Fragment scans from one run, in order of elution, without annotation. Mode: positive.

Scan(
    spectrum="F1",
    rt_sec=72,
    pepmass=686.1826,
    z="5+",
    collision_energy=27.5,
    x=[283.176, 1332.748, 239.150, 327.202, 287.150, 371.228, 331.176, 1333.748, 375.203, 243.123, 419.229, 415.255, 459.281, 463.255, 507.282, 503.307, 269.139, 551.309, 1331.736, 547.335, 265.165, 313.165],
    abundance=[100, 86, 81, 72, 63, 55, 54, 52, 52, 52, 42, 42, 34, 34, 20, 18, 16, 16, 13, 12, 11, 11]
)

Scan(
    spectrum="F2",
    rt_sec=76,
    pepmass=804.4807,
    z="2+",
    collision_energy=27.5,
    x=[1569.853, 1568.854, 1570.846, 1567.854, 133.084, 177.113, 174.428, 174.317],
    abundance=[100, 94, 18, 17, 16, 6, 5, 5]
)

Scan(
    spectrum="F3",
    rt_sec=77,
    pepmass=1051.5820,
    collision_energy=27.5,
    x=[1051.589, 116.844, 91.949, 91.955, 112.897, 96.923, 843.479, 135.004, 625.135, 844.882, 198.794, 318.748, 97.108],
    abundance=[100, 5, 4, 3, 3, 2, 2, 1, 1, 1, 1, 1, 1]
)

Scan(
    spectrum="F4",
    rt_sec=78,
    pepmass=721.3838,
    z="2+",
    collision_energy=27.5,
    x=[721.393, 1419.795],
    abundance=[100, 3]
)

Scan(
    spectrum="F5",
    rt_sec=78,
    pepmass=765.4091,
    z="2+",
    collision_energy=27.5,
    x=[765.419, 1507.848, 1508.857],
    abundance=[100, 3, 1]
)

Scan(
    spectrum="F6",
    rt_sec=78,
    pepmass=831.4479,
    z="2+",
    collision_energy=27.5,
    x=[831.459, 1639.933, 1640.924],
    abundance=[100, 2, 1]
)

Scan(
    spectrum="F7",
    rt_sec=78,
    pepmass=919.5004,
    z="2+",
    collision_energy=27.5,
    x=[919.511, 1816.025],
    abundance=[100, 2]
)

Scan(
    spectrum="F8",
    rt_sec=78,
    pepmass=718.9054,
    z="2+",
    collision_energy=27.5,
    x=[133.086, 1243.690, 1199.663, 1155.637, 481.263, 525.290, 1287.718, 437.237, 393.210, 1111.611, 569.316, 349.184, 305.158, 177.113, 1059.082, 261.132, 1067.584, 1058.580, 613.343, 917.495, 873.465, 785.416],
    abundance=[100, 47, 46, 42, 39, 37, 32, 29, 28, 27, 25, 24, 23, 21, 19, 18, 17, 16, 15, 12, 12, 11]
)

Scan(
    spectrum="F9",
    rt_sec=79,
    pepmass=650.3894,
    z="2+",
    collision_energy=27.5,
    x=[1261.668, 133.086, 1260.668, 177.113, 1259.668, 964.039, 963.538, 1262.666, 964.543, 155.071, 283.176, 239.149, 131.071, 111.044, 95.050, 137.060, 175.097, 113.060, 243.124, 140.187, 195.123, 221.139],
    abundance=[100, 91, 79, 24, 21, 19, 19, 19, 13, 10, 8, 8, 8, 7, 7, 6, 6, 6, 5, 5, 4, 4]
)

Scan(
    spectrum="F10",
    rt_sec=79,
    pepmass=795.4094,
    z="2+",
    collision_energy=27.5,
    x=[1551.876, 795.419, 1552.876, 172.431],
    abundance=[100, 58, 23, 5]
)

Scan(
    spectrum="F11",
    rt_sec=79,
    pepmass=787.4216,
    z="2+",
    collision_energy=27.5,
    x=[787.432, 1551.870],
    abundance=[100, 3]
)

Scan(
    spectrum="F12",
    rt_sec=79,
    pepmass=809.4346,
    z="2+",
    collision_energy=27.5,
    x=[809.446, 1595.900],
    abundance=[100, 3]
)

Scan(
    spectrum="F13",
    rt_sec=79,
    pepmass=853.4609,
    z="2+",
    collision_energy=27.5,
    x=[853.472, 1683.952],
    abundance=[100, 2]
)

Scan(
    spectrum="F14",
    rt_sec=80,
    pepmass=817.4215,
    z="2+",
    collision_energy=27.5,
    x=[1595.901, 817.433, 1596.897, 177.323, 787.937],
    abundance=[100, 68, 30, 5, 2]
)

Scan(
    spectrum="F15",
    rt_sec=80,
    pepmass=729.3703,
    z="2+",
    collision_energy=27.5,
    x=[1419.796, 729.380, 1420.790, 157.755],
    abundance=[100, 46, 21, 7]
)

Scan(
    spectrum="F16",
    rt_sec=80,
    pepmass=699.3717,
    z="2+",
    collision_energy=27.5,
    x=[699.380, 1375.769, 1376.761, 133.087],
    abundance=[100, 3, 1, 1]
)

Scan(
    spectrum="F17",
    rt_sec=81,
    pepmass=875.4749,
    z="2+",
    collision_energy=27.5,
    x=[875.485, 1727.979, 1728.982],
    abundance=[100, 2, 1]
)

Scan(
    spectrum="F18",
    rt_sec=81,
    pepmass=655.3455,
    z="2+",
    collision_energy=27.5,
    x=[655.353, 1287.719, 133.086, 963.536, 1288.711, 964.038, 91.950],
    abundance=[100, 4, 2, 1, 1, 1, 1]
)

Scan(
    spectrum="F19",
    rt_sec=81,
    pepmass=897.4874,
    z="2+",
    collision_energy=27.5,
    x=[897.499, 1772.000],
    abundance=[100, 2]
)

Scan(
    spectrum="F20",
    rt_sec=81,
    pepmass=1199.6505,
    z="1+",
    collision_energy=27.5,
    x=[1199.664, 91.953],
    abundance=[100, 1]
)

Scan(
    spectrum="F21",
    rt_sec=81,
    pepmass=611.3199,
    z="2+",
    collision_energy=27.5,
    x=[611.327, 89.060, 897.498, 1199.663, 133.086, 897.998, 87.044, 177.113, 1200.663, 111.045, 155.071],
    abundance=[100, 7, 5, 5, 5, 3, 2, 1, 1, 1, 1]
)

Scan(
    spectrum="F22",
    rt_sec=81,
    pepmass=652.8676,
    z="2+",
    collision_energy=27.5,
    x=[133.086, 1067.586, 177.112, 1111.614, 481.262, 437.238, 1155.635, 1023.561, 393.211, 349.184, 261.131, 131.071, 305.158, 453.210, 1128.588, 1083.554, 525.292, 1127.594, 979.527, 111.044, 1084.565, 95.050],
    abundance=[100, 22, 22, 20, 18, 17, 16, 16, 13, 12, 10, 10, 10, 10, 9, 9, 9, 9, 9, 9, 8, 8]
)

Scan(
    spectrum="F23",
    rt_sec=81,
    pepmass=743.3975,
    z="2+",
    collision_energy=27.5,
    x=[743.406, 1463.821, 133.087],
    abundance=[100, 3, 1]
)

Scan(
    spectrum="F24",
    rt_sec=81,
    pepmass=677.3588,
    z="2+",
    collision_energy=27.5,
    x=[677.366, 1331.743, 133.086, 1332.741],
    abundance=[100, 4, 2, 1]
)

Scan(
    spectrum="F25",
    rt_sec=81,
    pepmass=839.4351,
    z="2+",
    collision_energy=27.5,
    x=[1639.929, 839.446, 1640.918, 182.215, 809.949, 810.445],
    abundance=[100, 76, 29, 5, 2, 2]
)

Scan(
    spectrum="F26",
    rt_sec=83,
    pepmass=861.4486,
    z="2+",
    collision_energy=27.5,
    x=[1683.956, 861.459, 1684.945, 187.106],
    abundance=[100, 86, 26, 5]
)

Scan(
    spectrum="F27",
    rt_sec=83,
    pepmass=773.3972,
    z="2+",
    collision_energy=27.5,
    x=[1507.849, 773.407, 1508.854, 167.539],
    abundance=[100, 58, 25, 5]
)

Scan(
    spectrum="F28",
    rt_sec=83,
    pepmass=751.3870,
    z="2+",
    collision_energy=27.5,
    x=[1463.823, 751.393, 1464.823, 162.647, 133.084],
    abundance=[100, 52, 24, 7, 4]
)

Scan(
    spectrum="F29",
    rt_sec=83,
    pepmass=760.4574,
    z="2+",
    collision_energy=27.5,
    x=[133.086, 177.113, 1481.797, 1480.804, 155.071, 111.044, 283.175, 113.060, 131.071, 239.150, 137.060, 327.202, 175.097, 195.123, 375.202, 221.138, 243.124, 199.098, 419.227, 331.177, 371.228, 1482.778],
    abundance=[100, 26, 18, 13, 9, 8, 8, 7, 7, 6, 6, 6, 5, 5, 5, 4, 4, 4, 3, 3, 3, 3]
)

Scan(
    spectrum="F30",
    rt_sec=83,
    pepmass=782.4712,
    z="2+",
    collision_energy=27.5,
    x=[133.086, 177.113, 1525.827, 1526.826, 131.071, 155.071, 283.176, 111.044, 175.097, 239.150, 134.090, 327.203, 137.060, 113.060, 195.124, 1524.818, 287.149, 199.097, 371.228, 221.139, 331.176, 419.228],
    abundance=[100, 32, 17, 14, 9, 8, 8, 7, 6, 6, 6, 6, 6, 6, 5, 5, 5, 4, 4, 4, 4, 4]
)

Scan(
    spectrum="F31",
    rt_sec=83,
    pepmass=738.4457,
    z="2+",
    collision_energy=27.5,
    x=[133.086, 177.113, 111.044, 155.071, 131.071, 239.150, 1437.770, 175.097, 113.060, 283.175, 134.090, 199.097, 137.060, 1438.779, 327.201, 287.149, 243.123, 195.123, 221.138, 375.202, 331.176, 371.229],
    abundance=[100, 24, 8, 8, 8, 6, 6, 6, 5, 5, 5, 5, 5, 4, 4, 4, 4, 4, 4, 4, 3, 3]
)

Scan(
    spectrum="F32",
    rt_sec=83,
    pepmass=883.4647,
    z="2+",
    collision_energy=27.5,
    x=[1727.982, 883.472, 1728.977, 191.998, 853.971, 854.473],
    abundance=[100, 94, 24, 5, 3, 2]
)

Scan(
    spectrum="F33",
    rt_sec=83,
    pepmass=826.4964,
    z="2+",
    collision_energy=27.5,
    x=[133.086, 1613.879, 1612.884, 177.113, 1614.859, 1611.867, 131.071, 327.202, 239.150, 283.175, 155.071, 371.230, 137.060, 199.097, 287.151, 175.097, 419.230, 221.139, 117.091, 243.123, 331.176, 375.203],
    abundance=[100, 59, 50, 30, 10, 9, 8, 7, 6, 6, 6, 6, 5, 5, 5, 5, 4, 4, 4, 4, 4, 4]
)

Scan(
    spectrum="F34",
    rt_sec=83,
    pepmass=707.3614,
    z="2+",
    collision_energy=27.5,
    x=[1375.771, 707.367, 1376.768, 133.086, 152.863, 177.112],
    abundance=[100, 36, 20, 9, 7, 3]
)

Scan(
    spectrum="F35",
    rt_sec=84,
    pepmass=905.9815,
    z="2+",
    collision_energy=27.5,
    x=[905.987, 1773.010, 1772.007, 1774.007, 197.003, 196.891, 133.085],
    abundance=[100, 91, 51, 11, 5, 3, 2]
)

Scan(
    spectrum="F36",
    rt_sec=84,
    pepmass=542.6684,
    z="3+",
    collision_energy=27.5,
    x=[396.993, 1382.344, 133.086, 701.307, 200.889, 423.135, 211.802, 258.953, 236.876, 167.824, 113.568, 161.102],
    abundance=[100, 85, 77, 69, 54, 52, 52, 49, 48, 45, 39, 39]
)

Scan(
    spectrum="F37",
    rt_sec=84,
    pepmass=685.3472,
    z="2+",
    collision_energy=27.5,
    x=[1331.743, 1332.746, 685.353, 133.085, 147.971, 177.113],
    abundance=[100, 30, 29, 18, 7, 5]
)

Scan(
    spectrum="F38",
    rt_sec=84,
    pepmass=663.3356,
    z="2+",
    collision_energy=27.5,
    x=[1287.717, 663.341, 133.086, 1288.717, 143.079, 177.112, 91.951, 155.069],
    abundance=[100, 25, 22, 18, 7, 6, 2, 2]
)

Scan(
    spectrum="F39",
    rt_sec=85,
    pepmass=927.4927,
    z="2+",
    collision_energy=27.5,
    x=[927.498, 1816.033, 1817.049, 201.785, 133.085, 1479.843, 201.766, 898.509, 1771.344],
    abundance=[100, 83, 21, 3, 2, 2, 2, 2, 2]
)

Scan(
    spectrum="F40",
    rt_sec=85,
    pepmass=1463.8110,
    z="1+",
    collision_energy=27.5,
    x=[1463.822, 532.236, 231.006, 253.136, 786.693],
    abundance=[100, 2, 2, 1, 1]
)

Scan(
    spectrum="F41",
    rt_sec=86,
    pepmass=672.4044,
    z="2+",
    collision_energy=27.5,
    x=[133.086, 177.113, 155.071, 111.044, 239.149, 131.071, 137.060, 243.124, 95.049, 113.060, 195.124, 283.176, 175.097, 199.097, 1305.670, 287.149, 371.227, 327.202, 151.097, 221.139, 1304.670, 331.175],
    abundance=[100, 24, 10, 10, 8, 6, 6, 6, 6, 6, 6, 5, 5, 5, 5, 4, 4, 4, 4, 4, 3, 3]
)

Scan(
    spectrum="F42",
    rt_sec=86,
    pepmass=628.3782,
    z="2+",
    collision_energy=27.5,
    x=[89.060, 133.086, 177.113, 87.044, 131.071, 91.952, 1216.627, 113.060, 111.045, 155.071, 1217.624, 283.177, 95.049, 199.097, 137.060, 287.149, 175.097, 195.123, 239.150, 213.846, 130.087, 1071.667],
    abundance=[100, 88, 18, 16, 9, 9, 8, 8, 8, 7, 7, 7, 6, 5, 5, 4, 4, 4, 3, 3, 3, 3]
)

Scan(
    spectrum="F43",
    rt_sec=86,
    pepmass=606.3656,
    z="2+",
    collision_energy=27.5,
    x=[89.060, 133.086, 87.044, 177.113, 91.952, 1173.586, 95.050, 131.070, 384.161, 217.007, 89.335, 120.470, 528.294, 389.563, 123.885, 220.496],
    abundance=[100, 87, 39, 23, 19, 10, 9, 8, 7, 7, 7, 7, 7, 7, 6, 6]
)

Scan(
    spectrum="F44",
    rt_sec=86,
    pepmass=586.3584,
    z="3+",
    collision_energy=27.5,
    x=[133.086, 177.112, 995.503, 1544.101, 1512.661, 914.378, 751.582, 155.070, 457.655, 619.623, 336.491, 280.445, 202.115, 191.899, 193.150, 193.168, 133.094, 140.931, 149.441, 131.070],
    abundance=[100, 41, 33, 32, 31, 29, 28, 27, 26, 24, 23, 21, 20, 18, 17, 17, 16, 16, 14, 13]
)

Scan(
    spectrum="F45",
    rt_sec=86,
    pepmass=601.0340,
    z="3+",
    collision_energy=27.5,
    x=[133.086, 177.112, 723.074, 568.725, 283.086, 332.173, 224.650, 146.937, 157.439, 136.307, 156.765, 126.312],
    abundance=[100, 42, 29, 26, 23, 21, 20, 17, 17, 15, 15, 13]
)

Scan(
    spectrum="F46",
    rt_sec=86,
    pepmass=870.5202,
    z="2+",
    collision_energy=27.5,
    x=[133.086, 1701.930, 1700.932, 177.113, 1702.939, 131.070, 287.150, 155.070, 239.151, 327.204, 243.124, 1699.931, 175.097, 137.059, 221.139, 419.231, 459.282, 375.201, 283.174, 1092.533, 1370.551, 631.621],
    abundance=[100, 80, 59, 31, 12, 8, 7, 7, 6, 6, 6, 6, 5, 5, 5, 5, 5, 5, 4, 4, 4, 4]
)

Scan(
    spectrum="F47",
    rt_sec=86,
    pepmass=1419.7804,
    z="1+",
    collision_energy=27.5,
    x=[1419.796, 1052.176, 205.852, 279.025, 300.682, 138.968, 406.758],
    abundance=[100, 2, 2, 2, 2, 1, 1]
)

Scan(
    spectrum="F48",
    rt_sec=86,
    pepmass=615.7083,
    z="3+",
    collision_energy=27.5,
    x=[133.086, 177.112, 1809.386, 760.891, 352.168, 534.886, 238.179, 397.058, 305.897, 198.343, 128.175, 130.550, 132.531],
    abundance=[100, 33, 25, 19, 19, 18, 17, 16, 15, 14, 11, 10, 10]
)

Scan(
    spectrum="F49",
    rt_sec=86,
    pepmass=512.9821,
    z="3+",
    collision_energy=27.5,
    x=[454.951, 736.158, 134.599],
    abundance=[100, 97, 82]
)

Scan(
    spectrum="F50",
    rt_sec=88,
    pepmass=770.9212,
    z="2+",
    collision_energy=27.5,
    x=[133.086, 1303.684, 497.238, 585.284, 1347.702, 1259.646, 1215.619, 409.186, 177.112, 453.213, 365.157, 541.261, 321.132, 1391.698, 1021.519, 977.486, 111.044, 589.175, 137.060, 416.686, 131.070, 201.563],
    abundance=[100, 42, 35, 34, 33, 32, 24, 24, 23, 20, 19, 18, 17, 17, 16, 15, 13, 12, 11, 9, 9, 9]
)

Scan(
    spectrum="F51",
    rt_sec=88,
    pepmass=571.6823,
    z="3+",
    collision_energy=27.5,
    x=[133.085, 1573.029, 1217.449, 1397.171, 1357.134, 435.687, 718.166, 210.341, 190.473, 147.085, 130.432, 121.895],
    abundance=[100, 97, 94, 93, 82, 78, 77, 59, 58, 41, 40, 38]
)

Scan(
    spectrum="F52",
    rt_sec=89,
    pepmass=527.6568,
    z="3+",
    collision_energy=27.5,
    x=[291.064, 1405.490, 610.885, 577.522, 416.087, 313.100, 385.663, 340.885, 229.735, 224.635, 194.265, 115.292, 129.579, 120.161, 118.811],
    abundance=[100, 97, 75, 75, 73, 68, 66, 59, 53, 49, 48, 41, 41, 40, 33]
)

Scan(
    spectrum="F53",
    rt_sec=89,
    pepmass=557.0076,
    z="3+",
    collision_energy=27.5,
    x=[933.503, 979.876, 706.611, 659.149, 588.940, 656.367, 387.622, 244.024, 130.086],
    abundance=[100, 97, 90, 85, 85, 81, 76, 67, 47]
)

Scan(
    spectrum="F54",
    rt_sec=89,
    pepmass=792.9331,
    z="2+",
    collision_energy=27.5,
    x=[133.086, 1391.745, 1259.667, 1347.720, 497.242, 1303.692, 541.268, 453.213, 1215.638, 629.320, 1435.743, 585.293, 1222.712, 1528.056, 409.187, 475.733, 281.717, 229.834, 113.060, 134.089, 136.485, 128.711],
    abundance=[100, 76, 60, 52, 47, 41, 33, 33, 31, 30, 28, 26, 22, 21, 20, 17, 16, 13, 12, 12, 10, 9]
)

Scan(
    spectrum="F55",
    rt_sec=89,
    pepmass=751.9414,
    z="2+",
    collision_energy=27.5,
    x=[133.086, 1464.825, 1463.825, 177.113, 1465.825, 131.071, 155.071, 113.060, 111.044, 137.061, 283.175, 175.097, 162.759, 239.149, 195.122, 221.140, 327.203, 287.149, 157.086, 162.647, 419.231, 130.087],
    abundance=[100, 69, 51, 25, 13, 9, 9, 7, 7, 6, 6, 6, 5, 4, 4, 4, 4, 3, 3, 3, 3, 3]
)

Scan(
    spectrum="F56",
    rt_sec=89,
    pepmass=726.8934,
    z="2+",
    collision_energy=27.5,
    x=[133.086, 1259.654, 541.264, 1215.620, 1303.669, 453.210, 177.113, 1127.582, 409.183, 497.235, 321.132, 111.045, 585.285, 576.873, 516.034, 268.320, 156.161, 874.672, 134.561, 505.914, 195.722, 122.681],
    abundance=[100, 42, 40, 32, 31, 25, 22, 20, 20, 18, 14, 14, 14, 14, 13, 13, 12, 12, 12, 11, 11, 11]
)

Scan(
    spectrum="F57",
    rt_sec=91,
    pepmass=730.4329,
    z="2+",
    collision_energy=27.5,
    x=[133.086, 177.113, 1420.770, 1421.768, 111.045, 155.071, 137.061, 287.150, 134.090, 199.097, 131.071, 419.225, 175.097, 178.117, 331.176, 1222.234, 113.060, 283.176, 239.151, 195.124, 588.567, 340.303],
    abundance=[100, 23, 15, 14, 9, 9, 9, 9, 7, 7, 6, 6, 6, 5, 5, 5, 5, 5, 4, 4, 4, 4]
)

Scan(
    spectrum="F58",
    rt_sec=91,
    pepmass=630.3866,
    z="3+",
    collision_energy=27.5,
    x=[133.086, 486.113, 291.999, 415.456, 246.501, 161.366, 133.070, 173.417, 154.722],
    abundance=[100, 39, 39, 37, 28, 23, 23, 23, 23]
)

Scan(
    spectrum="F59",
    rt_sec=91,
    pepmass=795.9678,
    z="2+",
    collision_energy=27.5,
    x=[133.086, 1552.869, 1551.887, 177.112, 1442.731, 1518.691, 943.306, 668.267, 374.460, 286.605, 282.874, 175.096, 137.060, 121.019],
    abundance=[100, 69, 59, 24, 19, 15, 14, 13, 11, 11, 11, 11, 10, 7]
)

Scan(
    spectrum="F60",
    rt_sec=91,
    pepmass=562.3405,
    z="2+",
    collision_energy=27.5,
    x=[91.952, 133.086, 554.729, 216.315, 151.442, 216.548, 487.256, 87.045, 125.080],
    abundance=[100, 43, 38, 34, 33, 31, 31, 30, 28]
)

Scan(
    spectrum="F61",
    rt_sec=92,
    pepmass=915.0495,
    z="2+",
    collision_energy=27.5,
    x=[133.086, 177.113, 1455.599, 977.653, 1148.273, 1173.203, 593.130, 1063.364, 763.202, 600.124, 502.530, 607.660, 181.667, 193.870, 160.835],
    abundance=[100, 41, 39, 39, 38, 32, 30, 30, 29, 29, 28, 28, 20, 19, 17]
)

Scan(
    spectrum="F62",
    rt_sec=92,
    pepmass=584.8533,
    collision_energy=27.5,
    x=[91.950, 89.060, 232.871, 236.106, 285.125, 437.362, 291.694],
    abundance=[100, 35, 29, 26, 25, 25, 24]
)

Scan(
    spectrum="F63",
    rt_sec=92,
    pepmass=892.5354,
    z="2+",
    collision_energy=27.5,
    x=[133.086, 177.112, 840.686, 356.028, 242.517, 164.581, 124.188],
    abundance=[100, 35, 30, 26, 22, 16, 15]
)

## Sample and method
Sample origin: Mus musculus
Mass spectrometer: Thermo Q Exactive Orbitrap
Treatment: dimethyl fumarate
Material: blood plasma
Medium: high-fat diet
Sample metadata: sample source: Plasma
Project: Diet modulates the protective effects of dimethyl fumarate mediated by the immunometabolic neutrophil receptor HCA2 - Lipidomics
